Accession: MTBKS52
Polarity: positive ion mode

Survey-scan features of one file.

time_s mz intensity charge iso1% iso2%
42 182.966 3.6e2 - - -
42 200.977 2.7e2 - - -
42 640.889 2.5e2 - - -
42 638.888 2.3e2 - - -
42 639.890 2.0e2 - - -
42 641.889 1.8e2 - - -
42 225.992 1.7e2 - - -
42 382.933 1.6e2 - - -
42 413.886 1.4e2 - - -
42 202.976 1.1e2 - - -
42 151.038 1.1e2 - - -
42 672.842 8.7e1 - - -
42 527.889 7.0e1 - - -
42 270.951 6.5e1 - - -
42 524.912 6.3e1 - - -
42 444.832 5.6e1 - - -
42 296.948 5.6e1 - - -
43 110.002 7.7e2 - - -
43 223.992 4.8e2 - - -
43 254.946 1.7e2 - - -
43 213.919 1.6e2 - - -
43 114.990 1.5e2 - - -
43 224.994 1.4e2 - - -
43 642.884 1.4e2 - - -
43 268.954 1.3e2 - - -
43 184.966 1.3e2 - - -
43 671.838 1.2e2 - - -
43 128.022 1.2e2 - - -
43 183.967 1.0e2 - - -
43 410.929 9.0e1 - - -
43 526.909 8.9e1 - - -
43 201.980 8.6e1 - - -
43 414.887 7.9e1 - - -
43 214.923 7.6e1 - - -
43 385.923 7.0e1 - - -
43 112.971 7.0e1 - - -
43 415.883 7.0e1 - - -
43 412.929 6.4e1 - - -
43 441.880 5.6e1 - - -
43 111.012 2.5e2 - - -
43 112.008 2.5e2 - - -
43 299.904 8.1e1 - - -
43 231.930 7.2e1 1 25 27
43 269.956 7.1e1 - - -
43 255.947 7.0e1 - - -
43 214.919 6.6e1 - - -
44 140.966 1.9e2 - - -
44 384.928 1.2e2 - - -
45 320.869 4.1e2 - - -
46 494.813 1.8e2 - - -
46 662.736 1.2e2 - - -
46 578.774 1.0e2 - - -
46 898.640 7.2e1 - - -
47 510.786 3.7e2 - - -
47 426.826 2.5e2 - - -
47 678.711 1.6e2 - - -
47 594.753 1.5e2 - - -
47 930.593 1.1e2 - - -
47 680.710 8.6e1 - - -
47 764.666 8.5e1 - - -
47 1016.557 8.2e1 - - -
47 596.745 8.0e1 - - -
47 1084.544 7.7e1 - - -
47 848.637 7.5e1 - - -
47 1082.548 7.4e1 - - -
47 496.813 5.8e1 - - -
47 290.849 2.6e3 - - -
47 206.885 1.5e3 - - -
47 122.925 1.1e3 - - -
47 274.877 8.4e2 - - -
47 292.850 8.0e2 - - -
47 526.760 6.0e2 - - -
47 542.736 5.7e2 - - -
47 442.800 4.4e2 - - -
47 190.917 2.9e2 - - -
47 544.733 2.8e2 - - -
47 528.762 2.5e2 - - -
47 124.927 2.2e2 - - -
47 276.878 2.1e2 - - -
47 358.840 2.1e2 - - -
47 444.798 1.8e2 - - -
47 610.721 1.6e2 - - -
47 762.677 1.4e2 - - -
47 914.623 1.0e2 - - -
47 626.697 8.1e1 - - -
47 546.731 8.0e1 - - -
47 696.683 7.9e1 - - -
47 1100.514 7.5e1 - - -
47 1022.527 7.4e1 - - -
47 854.588 7.1e1 - - -
48 208.889 4.5e2 - - -
48 374.813 1.2e2 - - -
48 291.856 1.1e2 - - -
48 864.612 7.0e1 - - -
48 1116.504 5.9e1 - - -
49 208.975 9.4e2 - - -
49 196.881 7.4e1 - - -
49 185.036 8.4e2 - - -
49 171.022 3.7e2 - - -
49 222.033 1.4e2 - - -
49 105.113 9.3e1 - - -
50 147.078 6.1e2 - - -
50 184.077 1.6e2 - - -
50 174.897 1.6e2 - - -
50 305.140 1.2e2 - - -
50 133.064 1.0e2 - - -
50 130.049 4.8e2 - - -
50 310.834 7.9e1 - - -
51 148.061 4.7e2 1 12 -
51 258.116 1.6e2 - - -
51 104.072 1.4e2 - - -
51 102.057 1.1e2 - - -
52 215.024 1.1e2 - - -
53 219.032 1.2e2 - - -
53 203.057 9.4e1 - - -
53 455.119 4.9e2 - - -
53 456.128 1.1e2 - - -
53 439.143 1.0e2 - - -
54 138.056 3.2e2 - - -
54 381.084 1.8e2 - - -
55 293.067 5.6e2 - - -
55 263.021 3.9e2 1 13 15
55 247.045 2.3e2 - - -
56 116.071 3.6e2 - - -
56 490.184 2.2e2 - - -
56 707.221 1.5e2 - - -
56 365.107 7.6e2 - - -
56 382.084 5.3e2 - - -
56 543.137 5.1e2 1 20 13
56 335.068 4.6e2 - - -
56 325.117 4.5e2 - - -
56 383.085 3.9e2 1 15 -
56 723.203 2.6e2 - - -
56 343.128 2.6e2 1 12 -
56 127.042 2.5e2 - - -
56 145.054 1.6e2 - - -
56 123.059 1.3e2 - - -
56 783.221 1.2e2 - - -
56 261.040 1.1e2 - - -
56 279.052 1.0e2 - - -
56 289.098 9.4e1 - - -
56 523.194 9.1e1 - - -
56 527.165 9.1e1 - - -
56 476.167 9.0e1 - - -
56 677.193 6.9e1 - - -
57 348.072 7.8e2 - - -
57 276.123 3.1e2 - - -
57 738.157 1.6e2 1 60 -
57 277.113 1.3e2 - - -
57 366.115 1.1e2 - - -
57 712.196 9.8e1 - - -
57 441.105 8.3e1 - - -
57 484.120 1.7e2 - - -
57 576.096 1.1e2 1 24 -
57 514.131 9.9e1 - - -
57 541.137 8.0e1 - - -
58 396.036 6.2e1 - - -
58 837.135 5.7e1 - - -
59 277.974 5.6e1 - - -
60 460.210 6.0e1 - - -
61 118.088 1.3e2 - - -
65 277.037 5.7e1 - - -
66 277.973 9.6e1 - - -
72 263.024 8.4e1 1 12 -
77 118.088 1.6e2 - - -
78 348.071 8.2e2 1 17 -
78 146.095 8.2e1 - - -
78 277.032 6.7e1 - - -
78 364.071 6.6e1 - - -
85 133.035 6.9e1 - - -
86 150.062 1.1e2 - - -
89 169.016 2.0e2 - - -
89 242.994 1.2e2 - - -
89 227.021 8.7e1 - - -
89 125.026 6.3e1 - - -
89 222.065 6.3e1 - - -
89 143.037 5.9e1 - - -
90 393.986 3.8e2 1 12 -
90 437.977 3.1e2 - - -
90 139.004 2.7e2 1 8 -
90 337.092 2.6e2 - - -
90 440.984 9.5e1 - - -
90 409.023 8.7e1 1 17 -
90 147.032 6.8e1 - - -
90 439.988 6.2e1 - - -
90 129.019 3.2e2 1 7 -
90 111.010 1.1e2 - - -
90 215.022 1.0e2 - - -
90 157.017 9.8e1 - - -
95 130.053 8.5e1 - - -
102 123.045 2.6e2 1 9 -
102 165.057 2.6e2 - - -
102 141.962 6.6e1 - - -
109 322.088 1.6e2 2 38 -
109 330.065 8.5e1 - - -
110 332.137 2.4e2 - - -
110 113.037 9.2e1 - - -
112 182.082 5.9e2 - - -
112 165.056 3.8e2 - - -
113 307.081 3.3e2 1 28 -
